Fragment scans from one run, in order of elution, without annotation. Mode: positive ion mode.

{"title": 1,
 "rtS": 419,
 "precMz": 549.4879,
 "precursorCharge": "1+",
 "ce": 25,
 "Mz": [549.4868,95.0860,81.0707,109.1015,105.8630],
 "I": [100.0,29.4,25.2,25.1,18.5]}

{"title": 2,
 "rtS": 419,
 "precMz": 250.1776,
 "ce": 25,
 "Mz": [250.1777,241.9874,179.2190,141.8697,171.0706,174.2182],
 "I": [100.0,10.5,9.8,9.8,9.7,9.7]}

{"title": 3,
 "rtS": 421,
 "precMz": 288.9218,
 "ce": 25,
 "Mz": [90.9773,220.9350,97.4834,113.1289],
 "I": [100.0,44.1,12.3,3.5]}

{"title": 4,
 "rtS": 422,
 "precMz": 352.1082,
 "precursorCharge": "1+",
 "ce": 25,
 "Mz": [102.1283,290.7395,81.0963],
 "I": [100.0,3.9,3.5]}

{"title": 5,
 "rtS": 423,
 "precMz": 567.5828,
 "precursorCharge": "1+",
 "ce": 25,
 "Mz": [256.2635,338.3419,567.5838],
 "I": [100.0,93.2,34.9]}

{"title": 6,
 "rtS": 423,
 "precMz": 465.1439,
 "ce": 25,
 "Mz": [223.2269,222.2216,241.2364,432.0866,362.0267,211.2263,361.0298,240.2324,210.2228,306.2234],
 "I": [100.0,45.8,14.9,11.4,10.3,10.2,8.1,6.2,5.1,4.7]}

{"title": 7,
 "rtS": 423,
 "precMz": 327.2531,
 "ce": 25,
 "Mz": [327.2517,127.1116,95.0861,81.0707,109.1015,89.0603,133.0859,118.9218,220.8881],
 "I": [100.0,70.5,62.5,56.0,49.2,48.9,46.0,36.3,34.1]}

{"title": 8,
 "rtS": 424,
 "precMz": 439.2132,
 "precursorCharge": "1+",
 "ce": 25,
 "Mz": [102.1283,88.1127,304.5634,94.5334,382.1405,97.4804,76.3417,242.5491,177.3835],
 "I": [100.0,41.6,8.7,8.5,8.5,8.0,8.0,8.0,7.9]}

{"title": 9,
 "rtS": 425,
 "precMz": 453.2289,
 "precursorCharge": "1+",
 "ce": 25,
 "Mz": [102.1283,187.0361,316.8694,263.0732,162.0242],
 "I": [100.0,4.4,4.3,4.2,3.6]}

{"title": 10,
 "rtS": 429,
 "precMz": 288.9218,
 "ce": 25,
 "Mz": [90.9773,220.9349,97.4807,279.6338,109.4355,118.8790,184.5007],
 "I": [100.0,46.5,7.8,4.4,4.4,4.3,4.1]}

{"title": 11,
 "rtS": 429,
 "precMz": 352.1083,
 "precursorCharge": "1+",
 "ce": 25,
 "Mz": [102.1283,109.1017,232.8448],
 "I": [100.0,4.1,3.6]}

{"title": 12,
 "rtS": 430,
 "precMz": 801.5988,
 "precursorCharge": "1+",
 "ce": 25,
 "Mz": [184.0735,86.0970,222.0900,124.9995],
 "I": [100.0,6.5,4.0,3.2]}

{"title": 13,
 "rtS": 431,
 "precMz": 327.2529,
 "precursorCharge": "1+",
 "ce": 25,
 "Mz": [327.2521,89.0603,127.1120,109.1010,237.7579,83.0862,95.0864,189.2178,243.7342,314.2344],
 "I": [100.0,51.9,49.6,40.8,38.5,37.4,34.0,28.2,27.1,26.6]}

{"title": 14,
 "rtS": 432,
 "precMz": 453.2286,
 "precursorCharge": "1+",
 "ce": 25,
 "Mz": [102.1282,230.1360,381.3114,229.7621,200.0602,243.8896],
 "I": [100.0,4.6,4.1,4.0,3.8,3.7]}

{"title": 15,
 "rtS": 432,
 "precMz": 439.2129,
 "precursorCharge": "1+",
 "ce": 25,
 "Mz": [102.1283,88.1127,236.1681,103.8523],
 "I": [100.0,35.3,9.6,7.9]}

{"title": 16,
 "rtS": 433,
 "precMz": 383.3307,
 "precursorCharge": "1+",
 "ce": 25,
 "Mz": [383.3303,97.4799,154.8290,380.0834,224.3629,79.1932],
 "I": [100.0,16.8,6.9,6.0,5.1,4.3]}

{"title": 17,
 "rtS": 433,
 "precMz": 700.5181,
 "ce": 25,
 "Mz": [700.5171,256.2632,146.9819,517.4257,86.0970,495.4389,641.4133,427.2538,599.2331,321.8938],
 "I": [100.0,67.8,38.3,18.8,10.4,10.2,9.0,5.5,4.4,4.1]}

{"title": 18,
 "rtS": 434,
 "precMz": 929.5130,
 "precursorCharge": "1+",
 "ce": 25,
 "Mz": [286.9903,929.5126,305.0003],
 "I": [100.0,50.1,5.0]}

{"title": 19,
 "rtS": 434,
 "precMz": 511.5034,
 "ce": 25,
 "Mz": [283.2633,256.2645,327.7780,222.1742,507.2718,424.9896,224.1267],
 "I": [100.0,75.1,60.8,57.0,55.9,54.5,54.4]}

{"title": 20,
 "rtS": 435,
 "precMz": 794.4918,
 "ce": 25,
 "Mz": [726.5071,146.9818,184.0732,543.4437,667.4290,86.0972,521.4609,684.1862],
 "I": [100.0,85.6,71.0,66.1,37.4,32.8,30.3,15.3]}

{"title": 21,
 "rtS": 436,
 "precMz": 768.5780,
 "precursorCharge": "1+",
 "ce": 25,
 "Mz": [88.1127,184.0734,108.0214,86.0971,401.4599],
 "I": [100.0,9.3,3.5,3.4,3.1]}

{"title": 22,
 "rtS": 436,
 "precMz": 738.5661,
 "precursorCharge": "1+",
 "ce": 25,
 "Mz": [184.0734,86.0970],
 "I": [100.0,4.3]}

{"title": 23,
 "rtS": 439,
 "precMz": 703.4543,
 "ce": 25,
 "Mz": [703.4546,184.0739,185.0763,382.9873,113.9344,143.1268,132.1361],
 "I": [100.0,12.9,3.0,1.9,1.8,1.6,1.6]}

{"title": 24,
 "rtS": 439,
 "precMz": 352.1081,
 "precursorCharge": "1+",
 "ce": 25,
 "Mz": [102.1283,97.4817,152.6124,153.5413,261.6578,80.2989],
 "I": [100.0,40.4,10.2,7.8,7.0,6.4]}

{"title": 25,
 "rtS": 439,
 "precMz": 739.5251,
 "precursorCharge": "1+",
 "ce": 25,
 "Mz": [184.0734,97.4792,97.4860,714.3120,539.5345,155.7419,145.3049],
 "I": [100.0,44.2,20.9,15.1,11.7,10.1,10.0]}

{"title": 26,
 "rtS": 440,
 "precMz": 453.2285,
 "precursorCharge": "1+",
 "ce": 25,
 "Mz": [102.1282],
 "I": [100.0]}

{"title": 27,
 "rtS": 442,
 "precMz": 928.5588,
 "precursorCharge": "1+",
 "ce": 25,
 "Mz": [88.1127],
 "I": [100.0]}

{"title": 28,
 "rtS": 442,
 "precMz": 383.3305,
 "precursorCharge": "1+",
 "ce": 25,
 "Mz": [383.3302,81.0707,106.9154,173.1658],
 "I": [100.0,6.4,5.9,5.4]}

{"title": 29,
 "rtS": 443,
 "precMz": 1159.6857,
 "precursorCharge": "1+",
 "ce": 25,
 "Mz": [1159.6866,1143.3331,202.0092,638.5045,711.6262,455.8473,354.1481,352.2897,120.0631,97.9707],
 "I": [100.0,8.2,8.0,7.7,7.7,7.2,7.1,6.8,6.7,6.7]}

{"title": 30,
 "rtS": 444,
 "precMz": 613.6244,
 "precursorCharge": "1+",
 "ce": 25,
 "Mz": [284.2946,312.3255,256.2635,420.2662,393.3454,202.9259,104.8613],
 "I": [100.0,60.8,15.1,6.8,5.6,5.5,4.9]}

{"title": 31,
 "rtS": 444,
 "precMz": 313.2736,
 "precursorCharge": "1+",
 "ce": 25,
 "Mz": [313.2734,81.0704,95.0860,223.1206,85.1021],
 "I": [100.0,78.6,53.3,37.1,36.7]}

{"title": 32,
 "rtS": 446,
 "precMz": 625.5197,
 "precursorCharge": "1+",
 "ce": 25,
 "Mz": [625.5181,339.2884,331.1290,81.0705,83.0862,135.1171,95.0859,93.0703,91.0550,107.0857],
 "I": [100.0,92.8,69.8,66.4,61.3,57.0,53.1,52.6,44.1,38.7]}

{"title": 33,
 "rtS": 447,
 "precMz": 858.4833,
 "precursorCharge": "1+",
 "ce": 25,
 "Mz": [119.0860,427.2519,184.0737,283.0175,589.1239,154.0327,289.7727,166.9040,142.0223],
 "I": [100.0,85.5,54.6,17.5,16.2,14.1,13.7,13.4,12.4]}

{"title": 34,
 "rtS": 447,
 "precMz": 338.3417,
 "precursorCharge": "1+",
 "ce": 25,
 "Mz": [88.1127,338.3413,83.0862,97.1018,303.3042,321.3147,95.0862,111.1170,81.0704,109.1016],
 "I": [100.0,80.6,28.3,28.1,27.3,24.7,18.0,16.0,14.4,14.2]}

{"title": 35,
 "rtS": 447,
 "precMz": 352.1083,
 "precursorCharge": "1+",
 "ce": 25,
 "Mz": [102.1283,272.2944,345.2348],
 "I": [100.0,6.6,6.6]}

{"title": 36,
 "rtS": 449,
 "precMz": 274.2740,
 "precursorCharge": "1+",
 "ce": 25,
 "Mz": [274.2739,136.0440],
 "I": [100.0,1.8]}

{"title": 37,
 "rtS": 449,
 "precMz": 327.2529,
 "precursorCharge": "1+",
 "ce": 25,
 "Mz": [327.2524,89.0603,127.1123,217.1952,225.2202,91.0552,95.0864,111.1173,185.9002],
 "I": [100.0,56.8,50.7,36.3,35.1,32.4,31.8,29.2,27.6]}

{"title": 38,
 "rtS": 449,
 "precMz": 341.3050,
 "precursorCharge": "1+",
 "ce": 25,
 "Mz": [341.3045,95.0861,81.0706,150.0553,97.1021,109.1014,170.9657,85.1016,295.8556],
 "I": [100.0,40.9,22.1,22.0,21.4,16.8,16.7,16.5,14.3]}

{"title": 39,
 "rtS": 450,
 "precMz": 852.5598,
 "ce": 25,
 "Mz": [283.0192,570.5483,852.5620,184.0741,592.5275],
 "I": [100.0,15.3,11.5,3.7,3.4]}

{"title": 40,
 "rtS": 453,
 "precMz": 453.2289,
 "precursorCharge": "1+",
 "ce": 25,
 "Mz": [102.1283,97.4791,97.4859],
 "I": [100.0,8.4,5.3]}

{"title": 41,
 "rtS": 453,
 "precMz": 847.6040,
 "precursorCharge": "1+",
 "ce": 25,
 "Mz": [570.5489,543.8845,745.8521,209.1410],
 "I": [100.0,15.7,14.5,12.5]}

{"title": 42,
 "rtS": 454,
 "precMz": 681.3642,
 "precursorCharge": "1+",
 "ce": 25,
 "Mz": [119.0859,514.2657,417.2227,384.8240,133.0648,262.2520],
 "I": [100.0,3.5,3.4,3.3,3.1,3.0]}

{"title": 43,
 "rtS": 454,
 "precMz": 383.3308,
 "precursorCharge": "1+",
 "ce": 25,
 "Mz": [383.3310,95.0858,90.0497,266.2451],
 "I": [100.0,6.2,5.5,5.4]}

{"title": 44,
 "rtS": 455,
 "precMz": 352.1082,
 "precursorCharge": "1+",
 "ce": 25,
 "Mz": [102.1283,180.1839,150.9669,159.9048,101.0788],
 "I": [100.0,4.1,3.4,3.1,3.0]}

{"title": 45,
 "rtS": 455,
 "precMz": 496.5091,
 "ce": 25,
 "Mz": [496.5080,212.2377,89.0603,283.1737,177.1131,311.2937,226.8251,133.0863,468.7977,130.9584],
 "I": [100.0,68.5,57.5,38.2,36.0,30.0,27.8,27.6,23.7,19.3]}

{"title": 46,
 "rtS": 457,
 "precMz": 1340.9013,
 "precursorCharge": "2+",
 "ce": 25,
 "Mz": [310.2149,183.1491,211.1444,381.2511,559.3572,537.3353,373.2809,315.1813,933.6057,2441.4043],
 "I": [100.0,99.8,99.4,73.8,72.0,68.1,65.0,63.5,62.2,61.9]}

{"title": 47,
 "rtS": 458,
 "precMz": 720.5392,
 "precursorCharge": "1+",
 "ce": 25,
 "Mz": [720.5392,184.0743,80.0600,90.1167,185.0781],
 "I": [100.0,7.8,4.7,2.1,2.0]}

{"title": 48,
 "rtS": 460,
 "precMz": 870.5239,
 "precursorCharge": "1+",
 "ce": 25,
 "Mz": [619.4712,802.5371,743.4656,146.9818,86.0970,597.4904,493.6596,532.3772,360.6571,111.0074],
 "I": [100.0,72.9,66.5,54.0,30.4,11.7,8.2,8.1,6.8,6.0]}

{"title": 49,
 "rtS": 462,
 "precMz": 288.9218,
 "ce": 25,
 "Mz": [90.9772,220.9346,97.4831,82.2294,80.4007,147.2985],
 "I": [100.0,37.3,5.7,4.1,3.8,3.3]}

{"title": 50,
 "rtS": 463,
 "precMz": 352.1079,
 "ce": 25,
 "Mz": [102.1282,97.8681,229.9903,93.9250],
 "I": [100.0,11.3,10.5,9.0]}

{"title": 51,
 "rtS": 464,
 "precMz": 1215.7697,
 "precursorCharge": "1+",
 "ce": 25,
 "Mz": [1215.7703,135.0854,623.9418,219.1744,510.9062,107.9174],
 "I": [100.0,6.5,3.3,3.0,2.9,2.7]}

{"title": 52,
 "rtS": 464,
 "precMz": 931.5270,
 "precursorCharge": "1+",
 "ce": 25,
 "Mz": [286.9905,931.5281,580.5707,286.9603,287.0220,755.0325,707.2209,604.5645,140.9306],
 "I": [100.0,50.2,14.7,7.4,6.1,5.0,4.8,4.7,4.4]}

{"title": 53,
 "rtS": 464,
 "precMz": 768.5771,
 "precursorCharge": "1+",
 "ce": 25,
 "Mz": [88.1127,119.0859],
 "I": [100.0,3.9]}

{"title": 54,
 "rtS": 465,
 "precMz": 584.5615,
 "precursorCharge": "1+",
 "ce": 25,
 "Mz": [584.5617,256.2635,284.2946,566.5491,133.0860,89.0602,256.2893,311.2965,283.2644,177.1113],
 "I": [100.0,18.5,12.9,3.2,1.6,1.4,1.1,1.0,0.9,0.8]}

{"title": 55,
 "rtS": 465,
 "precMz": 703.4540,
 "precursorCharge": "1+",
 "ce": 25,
 "Mz": [703.4541,184.0734,469.8466,103.8544,118.9699],
 "I": [100.0,15.6,0.9,0.8,0.8]}

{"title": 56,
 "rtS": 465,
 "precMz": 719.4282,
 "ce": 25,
 "Mz": [184.0734,719.4290,185.0770,86.0970],
 "I": [100.0,24.0,13.8,4.5]}

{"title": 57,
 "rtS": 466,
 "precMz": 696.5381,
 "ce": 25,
 "Mz": [696.5388,577.4402,332.1093,356.7976],
 "I": [100.0,2.2,1.8,1.8]}

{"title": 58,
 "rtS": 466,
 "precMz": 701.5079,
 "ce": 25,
 "Mz": [119.0859,120.0892,184.0735,121.0925,433.2044,161.1849],
 "I": [100.0,56.2,52.9,14.1,6.8,6.0]}

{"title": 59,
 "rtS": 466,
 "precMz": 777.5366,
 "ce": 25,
 "Mz": [207.9983,120.9665,570.5477,110.0216,592.5295,184.0737,340.2925,97.0769,95.0857],
 "I": [100.0,15.8,15.6,6.9,5.7,5.1,4.3,3.3,3.1]}

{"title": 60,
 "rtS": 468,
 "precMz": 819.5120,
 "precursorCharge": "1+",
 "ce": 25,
 "Mz": [819.5124,481.2300,184.0736,463.2189,91.0574,124.9384,760.4478,637.3251,92.1118,603.3519],
 "I": [100.0,10.1,9.8,8.4,4.9,2.4,2.2,1.7,1.6,1.6]}

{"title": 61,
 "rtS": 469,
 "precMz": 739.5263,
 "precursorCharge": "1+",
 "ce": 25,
 "Mz": [97.4827,184.0736,281.0976,161.9536,109.6709],
 "I": [100.0,86.2,41.2,33.6,32.2]}

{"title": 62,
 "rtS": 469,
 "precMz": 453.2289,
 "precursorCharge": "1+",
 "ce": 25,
 "Mz": [102.1282,231.0176,140.0223,121.9592],
 "I": [100.0,4.9,3.2,3.0]}

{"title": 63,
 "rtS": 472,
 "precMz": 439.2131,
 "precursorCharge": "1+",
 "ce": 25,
 "Mz": [102.1283,88.1125,222.0866,139.0019],
 "I": [100.0,32.3,7.3,7.2]}

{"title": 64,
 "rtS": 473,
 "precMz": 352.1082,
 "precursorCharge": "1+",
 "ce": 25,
 "Mz": [102.1282,330.2720,259.7805,134.0446,325.3396,76.0682,308.7536,315.1756],
 "I": [100.0,11.4,11.3,10.9,10.6,9.5,9.2,8.3]}

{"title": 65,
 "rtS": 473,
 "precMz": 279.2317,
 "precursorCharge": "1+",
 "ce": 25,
 "Mz": [279.2306,121.1011,81.0705,95.0861,80.9484,107.0863,261.2216,133.1006,93.0707,119.0854],
 "I": [100.0,30.6,27.4,24.4,17.5,16.6,16.2,15.5,15.1,14.6]}

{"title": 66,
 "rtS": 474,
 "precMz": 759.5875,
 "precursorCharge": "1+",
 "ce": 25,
 "Mz": [570.5477,184.0735,185.0768,225.2213,186.0785,272.2965,109.1015,81.0706],
 "I": [100.0,21.3,6.9,5.9,4.7,3.7,3.4,3.2]}

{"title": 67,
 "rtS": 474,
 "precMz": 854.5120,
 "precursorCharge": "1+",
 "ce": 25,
 "Mz": [786.5247,198.9745,671.5018,146.9815,795.4879,86.0969,184.0732],
 "I": [100.0,41.0,15.2,9.6,5.0,3.9,3.4]}

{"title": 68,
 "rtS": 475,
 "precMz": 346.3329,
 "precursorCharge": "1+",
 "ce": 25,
 "Mz": [346.3332,121.1007,166.0450,337.6910,180.1795],
 "I": [100.0,10.2,7.4,6.6,6.6]}

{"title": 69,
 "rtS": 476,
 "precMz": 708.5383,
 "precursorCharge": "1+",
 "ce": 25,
 "Mz": [708.5385,177.1384,184.0741,177.1221],
 "I": [100.0,1.4,0.6,0.6]}

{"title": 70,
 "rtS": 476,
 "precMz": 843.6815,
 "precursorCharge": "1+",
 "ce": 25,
 "Mz": [102.1282,786.5138,198.9740,580.2912,580.3793,184.0726,785.5150],
 "I": [100.0,9.1,6.1,5.9,4.5,4.4,3.9]}

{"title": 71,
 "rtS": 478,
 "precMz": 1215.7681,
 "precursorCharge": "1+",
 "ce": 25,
 "Mz": [1215.7694,135.0864,937.5737,135.0747,703.4149,1086.6464,733.4210,219.1756,617.2779,810.7513],
 "I": [100.0,5.8,2.1,1.7,1.4,1.0,1.0,0.9,0.9,0.8]}

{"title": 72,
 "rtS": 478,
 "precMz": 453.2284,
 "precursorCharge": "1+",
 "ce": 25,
 "Mz": [102.1282,315.1552,138.1265],
 "I": [100.0,4.0,3.4]}

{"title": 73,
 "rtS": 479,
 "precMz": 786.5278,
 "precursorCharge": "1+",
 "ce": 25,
 "Mz": [786.5245,198.9744,645.4844,164.0084,216.9848,120.9665,184.0737,743.4611,522.3198,544.3033],
 "I": [100.0,89.1,17.8,12.4,7.7,7.0,6.7,5.1,4.1,3.7]}

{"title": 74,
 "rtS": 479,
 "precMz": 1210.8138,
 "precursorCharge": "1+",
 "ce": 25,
 "Mz": [259.1694,203.1070],
 "I": [100.0,5.2]}

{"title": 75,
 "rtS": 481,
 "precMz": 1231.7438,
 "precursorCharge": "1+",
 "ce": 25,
 "Mz": [1231.7427,136.8603,1091.2557,267.0569,105.1388,172.2198,109.8451],
 "I": [100.0,5.7,4.9,4.1,3.9,3.7,3.3]}

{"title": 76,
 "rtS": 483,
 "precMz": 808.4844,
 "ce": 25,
 "Mz": [184.0735,185.0771,808.4753,186.0780,86.0971],
 "I": [100.0,15.5,12.0,5.5,4.5]}

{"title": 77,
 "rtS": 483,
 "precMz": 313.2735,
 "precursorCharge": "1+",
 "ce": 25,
 "Mz": [313.2732,109.1018,95.0860,81.0706,127.1115],
 "I": [100.0,28.7,27.2,23.7,20.3]}

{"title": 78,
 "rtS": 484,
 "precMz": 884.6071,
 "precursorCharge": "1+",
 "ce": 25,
 "Mz": [884.6072,722.5527,221.1566,184.0742,365.1068],
 "I": [100.0,1.4,0.7,0.6,0.6]}

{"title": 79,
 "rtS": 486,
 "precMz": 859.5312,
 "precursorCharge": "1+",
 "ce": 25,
 "Mz": [283.0191,184.0734,577.5179,859.5288,185.0777,599.4989,207.9981,86.0970],
 "I": [100.0,48.9,14.1,10.5,4.8,3.4,3.4,3.0]}

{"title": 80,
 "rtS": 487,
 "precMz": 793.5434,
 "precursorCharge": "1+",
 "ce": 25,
 "Mz": [666.4835,542.4911,725.5567,86.0971,146.9817,184.0733,793.5447,610.4860,734.4775,725.4260],
 "I": [100.0,92.3,75.0,28.4,23.1,16.5,4.7,4.5,3.9,3.1]}

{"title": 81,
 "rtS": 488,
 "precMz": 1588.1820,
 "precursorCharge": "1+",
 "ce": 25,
 "Mz": [666.4835,725.5569,542.4915,726.5605,667.4869,543.4951,86.0970,184.0735,146.9818,97.4813],
 "I": [100.0,90.6,89.5,76.7,71.3,48.4,32.6,27.5,19.6,9.7]}

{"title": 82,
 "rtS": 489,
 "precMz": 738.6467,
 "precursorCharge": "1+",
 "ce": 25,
 "Mz": [184.0735,86.0971],
 "I": [100.0,4.2]}

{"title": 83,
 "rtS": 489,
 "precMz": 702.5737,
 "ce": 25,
 "Mz": [184.0734,86.0970],
 "I": [100.0,3.3]}

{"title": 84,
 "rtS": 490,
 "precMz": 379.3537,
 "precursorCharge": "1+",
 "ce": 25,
 "Mz": [379.3545,323.2910,136.0834,101.8611],
 "I": [100.0,2.0,0.5,0.5]}

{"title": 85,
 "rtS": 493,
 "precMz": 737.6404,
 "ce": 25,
 "Mz": [184.0734,86.0971],
 "I": [100.0,4.2]}

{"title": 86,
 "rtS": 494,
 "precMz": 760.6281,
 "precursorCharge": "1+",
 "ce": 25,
 "Mz": [577.5632,701.5555,760.6287,86.0971,146.9819,77.9501],
 "I": [100.0,78.8,29.8,22.4,15.7,5.0]}

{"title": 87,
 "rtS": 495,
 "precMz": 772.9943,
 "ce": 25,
 "Mz": [184.0735,185.0768,86.0971,186.0785],
 "I": [100.0,23.9,8.9,8.6]}

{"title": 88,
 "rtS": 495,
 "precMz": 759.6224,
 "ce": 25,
 "Mz": [576.5568,700.5499,86.0971,759.6251,184.0733,146.9819,577.5616,701.5510,185.0768,536.5656],
 "I": [100.0,75.4,27.7,26.0,23.2,20.4,7.7,4.2,3.6,3.4]}

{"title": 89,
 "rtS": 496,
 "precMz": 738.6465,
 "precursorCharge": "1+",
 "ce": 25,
 "Mz": [184.0735,86.0971],
 "I": [100.0,4.2]}

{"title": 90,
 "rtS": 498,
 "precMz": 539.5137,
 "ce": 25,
 "Mz": [539.5144,301.0598,302.0602,300.0624,299.0620,167.0555,418.0356,417.0356,168.0564,506.1085],
 "I": [100.0,17.0,12.7,12.1,11.5,7.9,7.1,3.5,3.1,3.0]}

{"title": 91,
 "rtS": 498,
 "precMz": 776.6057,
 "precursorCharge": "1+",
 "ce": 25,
 "Mz": [184.0734,717.5291,162.9557,86.0971,776.6040,593.5345,146.9810,425.3278],
 "I": [100.0,62.3,59.2,40.0,27.4,10.7,4.1,3.1]}

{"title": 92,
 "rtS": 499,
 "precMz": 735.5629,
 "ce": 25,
 "Mz": [184.0735,185.0770,186.0779,86.0971,735.5629,187.0811],
 "I": [100.0,37.2,28.7,5.7,4.8,3.4]}

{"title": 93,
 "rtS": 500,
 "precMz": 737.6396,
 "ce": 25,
 "Mz": [184.0735,86.0971],
 "I": [100.0,4.0]}

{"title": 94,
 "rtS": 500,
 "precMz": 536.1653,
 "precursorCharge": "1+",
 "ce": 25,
 "Mz": [299.0617,415.0365,167.0555,149.0450,344.9763,359.0283,281.0509,239.0948,503.1062,223.0640],
 "I": [100.0,23.2,23.1,20.0,13.9,12.3,11.4,9.4,5.6,5.1]}

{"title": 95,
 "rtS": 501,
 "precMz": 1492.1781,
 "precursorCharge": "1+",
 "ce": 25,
 "Mz": [701.5552,760.6293,577.5633,86.0971,754.5358,146.9819,571.4695,695.4617,184.0736,549.4874],
 "I": [100.0,86.3,79.9,63.8,54.8,54.2,35.8,24.8,21.3,10.6]}

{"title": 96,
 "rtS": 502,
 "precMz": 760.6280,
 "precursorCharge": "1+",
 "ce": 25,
 "Mz": [577.5631,701.5554,184.0734,760.6298,86.0971,146.9819,185.0769,77.9505,186.0778],
 "I": [100.0,81.2,43.6,31.6,26.6,17.2,10.1,5.0,4.0]}

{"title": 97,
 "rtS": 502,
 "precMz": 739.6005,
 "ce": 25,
 "Mz": [184.0735,185.0770,86.0971],
 "I": [100.0,11.4,4.2]}

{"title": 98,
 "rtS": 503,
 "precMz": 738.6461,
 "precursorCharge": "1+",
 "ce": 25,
 "Mz": [184.0734,86.0971],
 "I": [100.0,4.3]}

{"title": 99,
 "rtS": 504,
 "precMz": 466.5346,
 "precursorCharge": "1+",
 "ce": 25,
 "Mz": [466.5349],
 "I": [100.0]}

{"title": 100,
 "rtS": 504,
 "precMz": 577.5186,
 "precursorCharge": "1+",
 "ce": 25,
 "Mz": [577.5179,95.0861,81.0706,83.0863,109.1017,97.1017,85.1018,123.1172,121.1015,239.2370],
 "I": [100.0,48.3,34.4,30.2,29.1,23.2,17.9,13.3,12.1,10.6]}

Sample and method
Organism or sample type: Homo sapiens
Mass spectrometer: Thermo Q Exactive Orbitrap
Medium: DMEM with 10% fetal bovine serum
Strain: RCC4
Genotype: STBD1 knockdown (shSTBD1)
Material: renal cancer cells
Method: positive ion mode
Extract: methanol-chloroform lipid extraction
Data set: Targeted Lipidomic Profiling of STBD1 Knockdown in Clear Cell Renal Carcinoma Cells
